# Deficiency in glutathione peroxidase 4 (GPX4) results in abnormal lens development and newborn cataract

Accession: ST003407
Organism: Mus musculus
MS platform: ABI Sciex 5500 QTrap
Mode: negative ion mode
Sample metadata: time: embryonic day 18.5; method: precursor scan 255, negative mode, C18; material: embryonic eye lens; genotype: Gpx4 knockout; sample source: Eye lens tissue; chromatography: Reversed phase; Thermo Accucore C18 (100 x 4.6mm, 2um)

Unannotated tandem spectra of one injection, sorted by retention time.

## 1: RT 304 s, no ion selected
399.56,5
423.11,4
452.21,52
480.28,17
540.39,100

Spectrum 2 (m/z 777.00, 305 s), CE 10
172.09,100
366.91,33
382.97,30
423.01,54
433.00,39
438.96,31
452.96,31
512.94,57
532.90,30
550.93,47
588.99,34
616.89,33
632.91,41
676.87,39
696.85,31
716.86,39
756.93,46
776.91,98

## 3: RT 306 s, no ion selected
358.62,6
444.21,4
452.20,26
480.28,37
540.46,100

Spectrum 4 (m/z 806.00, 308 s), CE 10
299.20,66
321.95,32
338.05,26
362.16,61
370.05,26
428.96,32
461.86,25
499.96,22
535.89,32
572.19,32
575.90,27
596.22,25
601.91,36
661.91,31
705.94,41
765.91,34
805.85,100
806.34,43

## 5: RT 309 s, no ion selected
339.09,3
358.98,8
383.50,3
437.79,3
452.18,19
480.39,17
511.00,4
540.40,100

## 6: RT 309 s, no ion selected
343.12,6
384.30,4
443.27,8
448.47,4
452.44,10
480.27,19
531.79,9
540.46,100
631.14,4
694.29,9

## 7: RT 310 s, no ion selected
322.60,4
341.00,4
437.09,6
452.18,6
480.26,16
540.43,100
663.07,3

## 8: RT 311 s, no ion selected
339.00,9
359.00,4
398.75,4
452.12,14
480.45,17
495.71,4
524.00,5
540.32,100
664.57,4

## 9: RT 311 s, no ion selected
322.86,3
379.00,3
452.29,8
480.37,14
540.32,100

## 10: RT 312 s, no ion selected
342.17,11
355.12,4
358.84,4
400.75,7
437.14,11
452.11,8
463.00,4
480.28,32
488.33,4
540.36,100
777.93,7

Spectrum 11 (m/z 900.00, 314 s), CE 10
299.23,100
339.05,15
340.00,17
378.19,16
446.02,17
465.94,20
467.85,19
483.95,19
564.86,15
570.02,16
582.04,22
599.16,24
600.12,35
655.90,19
707.91,22
779.90,16
879.84,21
899.88,28

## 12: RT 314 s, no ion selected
302.25,3
321.00,8
341.30,6
383.00,5
480.27,16
524.00,7
540.29,100
556.71,4
692.64,5

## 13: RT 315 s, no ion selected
321.00,6
342.86,3
360.00,4
388.82,10
400.00,3
424.75,6
437.00,3
473.00,4
480.14,20
540.49,100
619.04,4
665.40,3

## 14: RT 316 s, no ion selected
314.71,4
321.00,8
334.50,8
358.17,40
369.00,11
444.17,5
480.03,77
490.10,9
532.71,4
540.63,100
620.14,6

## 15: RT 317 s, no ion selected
320.88,4
418.67,7
480.33,12
540.23,100
667.00,4

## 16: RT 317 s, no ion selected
330.83,6
339.00,8
342.75,6
359.00,32
406.33,10
443.71,9
452.89,19
461.40,4
465.12,4
480.31,65
540.28,100
655.85,3

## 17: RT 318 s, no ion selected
301.40,13
358.33,16
363.09,4
380.25,4
398.50,9
418.50,18
452.50,4
465.33,4
480.36,11
492.88,12
511.57,6
540.56,100
576.00,9
595.25,8
632.00,8

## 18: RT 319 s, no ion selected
302.64,4
313.40,5
339.78,6
359.40,11
378.55,47
384.06,36
398.60,11
403.25,7
420.50,11
439.18,16
460.80,4
466.60,11
480.21,24
540.27,100
573.80,7
645.64,4
696.00,7
779.00,8

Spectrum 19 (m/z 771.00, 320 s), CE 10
385.02,66
432.90,56
454.89,38
468.94,45
486.93,41
501.01,44
544.95,44
586.90,42
606.91,52
622.90,41
650.85,82
670.90,55
690.86,51
710.87,45
730.84,67
750.85,100
752.80,42
770.87,85

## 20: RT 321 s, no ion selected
301.35,12
314.60,5
334.50,11
338.55,6
343.24,5
358.58,14
363.40,9
378.50,3
386.50,3
398.40,14
414.82,8
452.07,8
480.36,29
530.82,11
540.31,100
619.50,3

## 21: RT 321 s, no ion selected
358.82,7
367.66,16
383.31,4
404.80,6
452.25,3
465.64,5
480.67,12
512.40,5
540.26,100
796.60,4

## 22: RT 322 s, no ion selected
302.55,10
322.20,6
338.80,5
342.43,7
359.14,20
363.80,6
370.00,8
380.88,19
386.88,13
405.00,7
420.00,11
444.25,13
452.50,18
480.50,53
531.31,9
540.70,100
569.54,18
618.71,8

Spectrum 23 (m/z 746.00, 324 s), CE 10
313.08,23
383.97,22
401.90,36
413.96,22
425.98,25
430.15,22
448.95,24
482.00,35
517.91,22
538.00,28
561.91,22
599.86,21
625.85,23
645.88,26
705.89,22
725.91,26
745.84,76
746.24,100

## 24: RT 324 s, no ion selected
300.15,4
312.50,4
340.00,4
358.96,46
379.20,26
386.75,7
394.27,16
408.00,7
437.40,41
486.00,7
495.00,11
512.14,15
540.54,100
547.29,13
575.00,4
618.89,6
665.40,11
717.40,5

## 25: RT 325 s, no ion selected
303.15,48
321.80,31
342.85,23
358.83,81
381.27,33
384.89,13
429.75,15
435.25,17
442.18,19
452.75,44
468.25,58
481.18,58
516.00,23
531.00,15
540.30,100
589.31,27
619.45,29
806.00,15

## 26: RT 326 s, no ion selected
302.33,20
319.25,10
323.00,8
338.67,37
342.75,10
353.40,8
358.95,77
369.00,27
378.44,8
398.36,6
405.25,30
426.60,15
480.49,37
520.86,19
532.00,27
540.36,100
605.60,8
618.58,11

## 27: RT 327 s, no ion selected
303.25,5
323.23,12
334.00,6
340.00,10
417.40,4
442.54,5
457.64,7
479.89,11
491.85,8
540.26,100
674.00,6

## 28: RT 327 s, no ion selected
343.24,38
358.87,52
382.00,16
390.60,12
396.00,36
404.33,28
423.00,42
429.50,14
443.50,38
461.83,28
480.12,12
491.43,20
505.00,24
531.60,16
540.39,100
618.50,12
636.12,28
743.50,36

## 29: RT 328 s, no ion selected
315.00,25
322.58,19
340.50,88
366.33,42
399.50,17
418.83,19
445.50,4
453.33,50
470.00,17
480.00,100
525.29,6
530.00,44
540.20,60
587.00,8
641.36,10
779.12,12

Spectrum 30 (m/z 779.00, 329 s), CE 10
354.98,34
366.90,31
374.89,33
464.89,34
502.96,51
511.15,41
514.89,59
535.02,38
554.87,38
572.95,41
574.91,59
576.85,40
594.96,52
678.85,92
718.90,68
738.95,72
758.86,95
778.88,100

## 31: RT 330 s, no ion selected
315.73,46
321.92,24
343.09,69
355.12,20
387.75,15
400.00,4
404.25,79
414.50,6
419.00,25
431.57,14
449.00,25
480.00,80
495.29,18
534.80,11
540.27,100
552.60,8
696.75,34

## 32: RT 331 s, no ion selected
315.08,16
322.00,7
342.50,5
359.00,21
399.29,47
404.50,28
416.00,21
422.06,53
447.30,72
450.69,9
461.36,17
469.50,12
481.11,74
490.11,59
540.14,100
648.86,21
777.88,50
804.00,7

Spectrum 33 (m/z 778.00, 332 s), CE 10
378.00,40
404.95,32
432.93,34
438.93,43
440.90,40
449.92,52
460.94,33
479.95,43
491.88,44
509.99,44
553.97,50
568.96,39
571.92,39
593.89,52
697.86,36
737.93,75
757.93,54
777.94,100

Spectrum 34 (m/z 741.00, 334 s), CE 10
380.99,38
430.88,55
436.93,56
470.92,43
479.02,38
496.94,69
516.97,61
534.96,44
536.96,53
548.94,35
556.93,34
576.93,63
596.95,38
640.92,45
680.84,40
700.97,51
720.89,91
740.91,100

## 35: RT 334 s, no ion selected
302.09,32
319.25,68
338.15,6
342.65,12
358.82,15
380.60,7
385.57,12
397.50,6
401.50,19
419.50,5
452.00,32
479.43,100
493.00,14
540.30,35
570.50,14
646.85,6
664.86,14

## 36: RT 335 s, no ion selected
313.67,39
319.50,6
340.67,39
348.75,22
378.24,19
398.90,72
404.54,50
408.75,22
445.29,78
453.31,53
462.00,11
531.67,22
540.19,100
627.00,67
633.07,53
777.25,19

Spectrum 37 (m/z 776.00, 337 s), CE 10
371.93,19
373.12,17
422.02,19
438.94,19
451.91,21
483.95,21
491.96,26
505.97,23
531.92,23
535.92,24
571.86,35
655.86,18
669.91,19
675.88,22
715.90,23
735.89,22
755.90,25
775.89,100

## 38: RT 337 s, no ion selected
302.20,70
319.50,7
323.15,16
339.00,16
343.65,32
359.00,100
386.31,25
407.25,35
418.80,53
429.50,4
446.10,32
461.00,7
493.75,14
506.00,21
540.35,100
606.64,9
694.85,9

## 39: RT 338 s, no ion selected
318.67,43
322.83,24
338.00,49
343.60,49
368.00,11
379.00,16
399.00,32
417.76,19
427.40,16
444.00,24
452.87,100
482.33,49
535.50,43
540.47,68
577.18,27
591.40,32
633.25,22
667.40,16

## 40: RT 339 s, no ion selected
301.23,93
322.40,27
342.90,36
359.12,53
366.60,13
378.42,100
398.40,16
405.40,27
437.75,24
443.00,18
470.50,36
489.00,20
540.30,84
575.50,27
625.50,96
634.24,16
702.60,27
805.40,13

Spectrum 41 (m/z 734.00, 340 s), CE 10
298.24,100
309.02,24
331.90,17
356.25,22
365.05,13
375.89,14
396.96,14
418.04,22
469.98,15
482.05,22
483.89,15
510.04,17
550.05,15
633.91,16
653.87,20
673.93,16
693.85,20
733.88,25

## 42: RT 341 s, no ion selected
302.00,34
320.53,63
342.58,34
388.00,11
398.00,34
419.33,57
470.88,17
478.25,100
531.79,51
540.16,63
558.25,23
618.00,60
715.00,26
723.33,23

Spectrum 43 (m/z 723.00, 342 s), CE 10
329.09,19
395.00,23
398.91,25
412.98,30
472.95,21
478.93,25
496.92,20
498.90,17
518.92,27
538.96,31
582.95,29
602.86,18
622.89,27
639.06,20
662.87,16
682.95,19
702.89,34
722.87,100

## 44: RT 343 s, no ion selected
319.52,74
340.11,91
354.80,12
358.89,38
364.38,59
377.33,41
389.00,53
398.42,26
417.43,26
433.38,100
447.75,44
479.27,35
502.86,35
528.00,12
533.31,56
540.86,76
778.88,18
806.00,24

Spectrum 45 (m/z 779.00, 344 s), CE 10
434.93,22
446.05,35
478.99,26
492.94,37
508.97,24
534.87,27
554.96,26
574.89,36
579.01,25
594.82,26
614.93,60
634.89,55
659.00,29
678.92,27
683.00,26
718.90,43
758.82,37
778.89,100

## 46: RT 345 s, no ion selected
314.82,50
318.67,94
333.57,31
339.06,38
344.24,100
359.05,94
367.64,16
378.20,69
400.67,62
428.12,72
438.29,9
452.64,16
477.20,44
511.50,12
518.43,78
540.06,38
743.50,19
804.25,25

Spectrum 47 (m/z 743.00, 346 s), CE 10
337.00,24
355.00,27
374.05,26
431.02,26
453.07,24
478.91,41
498.97,70
522.89,31
538.90,37
578.92,26
582.90,26
599.09,53
642.88,26
662.86,72
682.99,41
702.87,28
722.92,51
742.87,100

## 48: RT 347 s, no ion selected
303.36,11
325.25,34
342.77,100
358.46,89
370.00,9
379.00,19
401.20,21
445.10,72
453.00,26
480.17,47
530.40,13
540.34,28
613.45,60
634.00,38
673.50,38
722.60,13
736.00,34
778.69,30

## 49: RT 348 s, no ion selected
312.17,42
339.00,75
342.92,79
358.75,100
385.73,75
399.50,100
406.00,17
418.64,42
429.68,46
446.71,12
456.71,12
480.29,71
505.00,33
540.12,50
574.20,42
694.50,8

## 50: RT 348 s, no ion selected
301.64,11
315.00,39
343.09,100
358.96,39
368.00,9
387.14,26
418.29,13
427.29,7
463.15,11
470.00,35
532.11,37
540.12,13
695.00,9
718.29,7
742.00,9

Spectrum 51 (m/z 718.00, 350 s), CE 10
303.10,34
310.20,28
315.01,29
324.96,33
330.09,34
336.98,34
400.94,30
412.90,33
481.91,28
493.88,47
527.94,29
545.04,38
617.92,27
657.91,35
677.88,35
697.86,41
717.89,100
718.08,71

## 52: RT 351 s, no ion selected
315.00,14
338.64,21
342.43,34
358.61,100
377.40,21
389.00,52
399.15,9
404.67,28
445.77,38
453.25,14
465.67,33
506.20,7
540.50,10
667.15,9

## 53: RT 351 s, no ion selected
301.00,15
314.20,10
318.09,46
358.93,100
363.50,36
380.60,31
400.43,26
405.85,13
419.67,72
427.40,15
432.00,15
436.50,5
452.00,38
470.71,8
479.33,44
492.00,23
777.36,13

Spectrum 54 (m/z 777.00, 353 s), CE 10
344.99,44
351.01,60
356.99,36
392.93,34
466.88,31
469.00,35
470.91,32
532.94,50
552.96,30
572.85,39
592.96,50
612.89,30
636.85,39
656.89,31
676.92,30
737.08,29
756.88,32
776.89,100

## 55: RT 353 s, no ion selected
319.07,54
322.74,20
334.64,8
339.40,10
343.00,19
358.84,100
365.00,14
386.00,41
388.60,31
399.40,14
481.40,20
491.50,10
511.29,5
517.12,46
531.29,5
540.71,19
775.50,3

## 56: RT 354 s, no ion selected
314.33,26
322.50,30
343.14,100
359.10,65
364.14,26
378.79,57
385.25,30
399.50,30
406.80,31
419.18,19
471.80,7
483.12,65
512.40,11
532.00,22
540.32,20
607.33,76
696.29,11

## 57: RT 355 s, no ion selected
302.00,39
338.88,57
343.00,20
359.11,100
364.00,16
378.29,6
389.67,16
406.75,16
417.40,49
452.35,27
470.12,55
480.00,24
492.62,27
504.50,4
540.12,82
553.15,10
570.00,55
667.50,12

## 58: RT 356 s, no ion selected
314.75,15
321.10,43
338.20,32
342.94,21
358.74,40
362.80,15
377.40,11
390.89,25
408.00,34
418.12,11
422.43,19
443.18,19
465.79,26
470.40,13
480.40,13
491.85,9
527.00,23
540.66,100

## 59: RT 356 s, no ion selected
315.00,100
322.00,13
342.93,33
356.00,19
359.09,49
379.50,44
404.56,89
418.78,38
447.00,52
474.75,13
479.89,36
512.50,10
560.50,13
587.50,62
668.50,6
694.71,5
702.29,5
777.95,54

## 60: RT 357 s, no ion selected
321.43,28
343.14,77
358.91,83
390.00,32
399.36,49
420.27,83
428.44,47
443.43,21
451.69,21
483.20,17
494.50,51
514.00,19
528.44,21
531.90,34
540.86,23
666.54,100
744.00,26
747.00,21

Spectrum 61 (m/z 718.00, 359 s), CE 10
324.05,40
354.04,40
360.99,35
381.08,52
387.95,32
414.02,36
428.01,33
453.91,42
470.01,33
513.95,37
534.00,56
537.90,33
573.92,42
598.00,36
637.85,35
656.00,43
697.93,52
717.90,100

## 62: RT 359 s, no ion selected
318.88,24
334.50,4
342.73,96
358.97,100
371.18,10
380.70,14
389.50,10
400.71,12
404.62,12
410.00,4
428.32,14
438.75,11
490.60,6
532.80,15
540.57,11
551.64,5
668.13,11
782.25,14

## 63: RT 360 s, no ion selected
302.18,60
314.40,15
320.52,57
336.43,19
342.77,89
359.09,100
384.46,26
389.80,8
397.25,15
402.35,47
468.14,60
479.33,15
486.00,8
500.75,15
552.22,28
573.00,15
642.33,26
667.85,57

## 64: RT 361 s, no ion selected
302.00,13
343.00,100
358.95,92
366.50,7
379.33,25
406.18,15
418.94,57
427.09,37
451.60,20
469.20,7
473.29,5
509.18,17
522.50,5
532.00,50
540.71,30
667.70,30
777.40,10
800.00,13

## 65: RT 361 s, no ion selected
301.33,23
314.00,67
323.64,28
343.50,45
358.55,100
373.00,15
400.00,18
420.75,37
425.75,25
434.76,12
447.00,30
458.25,12
463.57,17
532.86,33
585.20,13
640.57,17
667.46,15
778.00,10

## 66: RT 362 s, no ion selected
303.00,33
314.00,27
320.43,22
342.21,80
354.50,9
358.76,69
365.50,9
387.25,60
406.29,29
439.00,20
451.80,36
473.00,33
507.00,27
540.67,27
554.88,53
595.50,29
667.88,100
689.50,18

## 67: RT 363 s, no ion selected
314.11,10
322.17,26
334.86,17
339.29,31
359.18,94
384.55,20
388.00,17
439.40,9
444.36,7
451.25,21
459.40,9
478.82,60
512.71,9
540.71,17
553.00,19
662.75,11
668.00,100
778.60,17

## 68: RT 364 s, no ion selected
322.09,41
338.00,33
342.60,33
351.25,17
378.82,50
402.62,100
415.00,28
436.91,33
467.57,19
484.42,67
529.17,50
540.34,24
575.00,17
594.00,30
633.15,24
641.80,19
667.23,94
884.00,17

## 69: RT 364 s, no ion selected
316.00,23
320.33,65
339.06,55
342.78,14
358.60,52
378.40,28
404.53,42
422.25,12
429.71,20
470.95,43
492.00,23
511.00,12
534.50,23
566.00,22
667.87,100
705.00,13
717.82,20
765.80,14

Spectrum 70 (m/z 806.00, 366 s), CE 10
395.34,31
402.00,35
468.95,45
481.91,31
489.85,28
523.94,37
531.99,30
541.93,34
610.02,53
617.96,31
621.92,30
665.93,55
685.91,36
726.12,29
745.88,51
765.93,32
805.95,100
806.35,30

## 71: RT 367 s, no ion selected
302.86,9
314.00,5
322.75,5
335.00,11
358.89,17
382.00,9
405.10,11
446.00,16
469.40,7
480.00,12
501.73,7
511.64,21
520.17,6
540.36,18
573.69,11
599.31,8
667.44,100
724.00,9

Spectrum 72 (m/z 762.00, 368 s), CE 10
311.05,29
321.95,29
439.98,37
473.94,35
493.88,28
496.09,63
513.95,29
537.94,32
577.99,60
597.92,55
641.93,46
681.86,50
693.90,32
701.95,40
721.89,42
741.90,29
761.90,100
762.35,71

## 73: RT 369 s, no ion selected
303.14,4
313.45,20
332.71,8
342.24,7
358.76,30
369.00,4
379.30,5
387.88,9
395.56,7
404.35,8
417.67,4
427.85,6
471.57,3
615.57,3
667.78,100

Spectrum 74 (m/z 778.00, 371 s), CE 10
334.95,29
346.97,33
387.04,38
418.95,44
438.93,29
459.94,29
465.94,49
493.91,30
524.97,29
529.94,28
605.26,43
613.92,37
633.91,29
653.94,41
657.88,43
737.90,39
757.87,73
777.94,100
